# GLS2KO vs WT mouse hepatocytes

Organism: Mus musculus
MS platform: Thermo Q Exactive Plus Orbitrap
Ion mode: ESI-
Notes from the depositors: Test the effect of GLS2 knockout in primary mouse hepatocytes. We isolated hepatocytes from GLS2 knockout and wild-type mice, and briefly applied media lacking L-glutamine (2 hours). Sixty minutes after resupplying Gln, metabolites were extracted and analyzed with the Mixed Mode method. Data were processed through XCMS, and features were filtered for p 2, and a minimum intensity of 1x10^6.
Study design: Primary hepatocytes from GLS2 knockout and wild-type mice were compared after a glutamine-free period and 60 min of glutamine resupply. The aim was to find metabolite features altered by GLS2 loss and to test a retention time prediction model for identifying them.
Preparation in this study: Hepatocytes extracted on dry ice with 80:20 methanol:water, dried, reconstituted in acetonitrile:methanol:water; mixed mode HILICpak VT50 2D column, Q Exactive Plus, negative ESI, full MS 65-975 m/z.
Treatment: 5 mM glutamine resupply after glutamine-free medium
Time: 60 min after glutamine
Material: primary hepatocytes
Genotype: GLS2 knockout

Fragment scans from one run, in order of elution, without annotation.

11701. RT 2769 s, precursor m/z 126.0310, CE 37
51.336 859
106.022 752
126.031 999

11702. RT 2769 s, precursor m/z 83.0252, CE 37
58.298 135
62.774 154
76.344 149
83.025 999

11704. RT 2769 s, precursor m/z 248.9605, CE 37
50.299 99
54.044 91
82.690 91
108.425 109
112.986 999
202.407 109
232.476 94

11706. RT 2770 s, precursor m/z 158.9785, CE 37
52.652 100
55.583 110
98.112 110
102.989 464
122.772 103
130.984 999

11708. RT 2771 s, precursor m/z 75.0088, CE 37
72.993 74
75.009 999

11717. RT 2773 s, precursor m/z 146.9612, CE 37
54.993 773
56.668 903
88.245 792
136.414 999

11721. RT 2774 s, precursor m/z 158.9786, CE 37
61.988 999
75.009 94
79.984 96
129.937 108

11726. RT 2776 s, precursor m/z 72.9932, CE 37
64.746 771
72.993 999

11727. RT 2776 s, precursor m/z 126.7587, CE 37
126.905 999

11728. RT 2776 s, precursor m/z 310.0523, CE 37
53.958 674
72.067 831
102.056 792
118.851 731
170.044 982
174.077 999

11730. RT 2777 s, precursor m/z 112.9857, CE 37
58.949 211
59.435 210
62.569 226
68.996 999
72.628 433
78.794 217
79.619 246

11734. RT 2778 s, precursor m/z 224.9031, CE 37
126.905 999

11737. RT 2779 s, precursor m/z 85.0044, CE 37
55.243 49
55.271 44
58.273 44
71.210 133
71.214 106
85.004 999

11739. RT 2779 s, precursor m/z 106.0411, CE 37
54.437 136
54.921 145
67.355 170
71.157 145
75.144 150
94.302 155
106.041 999

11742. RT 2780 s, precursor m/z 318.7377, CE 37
99.011 40
126.906 143
194.174 54
271.276 52
318.737 999

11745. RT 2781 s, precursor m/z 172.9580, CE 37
75.009 999
154.948 275

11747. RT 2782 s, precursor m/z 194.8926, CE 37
126.905 999
194.893 38

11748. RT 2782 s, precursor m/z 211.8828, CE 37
52.003 62
55.581 57
73.822 47
76.200 49
126.905 999
181.788 52
193.363 60

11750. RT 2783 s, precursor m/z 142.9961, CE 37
54.152 51
60.654 55
72.077 111
75.009 999
116.310 49
131.399 47

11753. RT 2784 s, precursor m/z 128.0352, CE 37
66.148 102
72.305 95
93.974 92
128.035 999

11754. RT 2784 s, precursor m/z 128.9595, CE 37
54.373 785
62.277 955
72.865 824
74.627 889
88.997 999
113.477 815

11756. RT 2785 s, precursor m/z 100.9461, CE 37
53.474 69
60.992 80
72.605 83
72.609 115
84.951 76
100.946 999

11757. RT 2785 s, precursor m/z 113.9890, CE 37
54.452 794
56.617 999
67.584 991
76.125 925

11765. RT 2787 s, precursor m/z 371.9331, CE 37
56.094 103
94.068 115
126.905 999
145.555 104
146.551 110
228.557 135

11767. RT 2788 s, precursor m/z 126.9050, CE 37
126.905 999

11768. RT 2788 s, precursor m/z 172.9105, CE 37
51.860 20
72.249 21
72.340 36
72.344 30
75.009 999
77.241 23
103.459 21
104.771 21
110.938 27
154.948 370

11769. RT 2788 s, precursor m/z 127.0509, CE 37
126.905 999

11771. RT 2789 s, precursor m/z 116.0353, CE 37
56.265 505
72.219 879
116.036 999

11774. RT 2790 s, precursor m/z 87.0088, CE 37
70.946 999
77.421 140

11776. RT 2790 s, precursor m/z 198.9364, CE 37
91.623 602
114.952 748
142.946 999

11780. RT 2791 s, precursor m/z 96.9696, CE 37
78.959 999
84.036 61
94.947 69

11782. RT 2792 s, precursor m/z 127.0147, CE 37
126.905 999

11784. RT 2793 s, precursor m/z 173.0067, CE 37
73.001 27
75.009 999
154.948 253

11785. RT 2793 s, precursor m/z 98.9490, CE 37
66.473 25
98.949 999

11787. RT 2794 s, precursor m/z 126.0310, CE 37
50.062 193
60.883 197
63.255 208
63.753 186
70.176 201
71.635 999
74.116 227
76.637 192
81.556 216
90.046 213
95.705 199
114.710 214
126.031 516

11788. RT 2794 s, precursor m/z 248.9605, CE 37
55.064 89
70.917 92
112.986 999
129.134 113
147.106 120

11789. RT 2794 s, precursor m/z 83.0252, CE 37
50.273 111
73.685 106
74.195 119
78.311 100
83.025 999

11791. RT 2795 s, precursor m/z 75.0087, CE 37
72.993 67
75.009 999

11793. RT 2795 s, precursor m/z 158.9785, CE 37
79.931 188
102.989 285
128.513 180
130.984 999

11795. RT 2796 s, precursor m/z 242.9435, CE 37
115.092 77
118.966 168
146.961 695
163.819 68
174.168 84
174.956 999
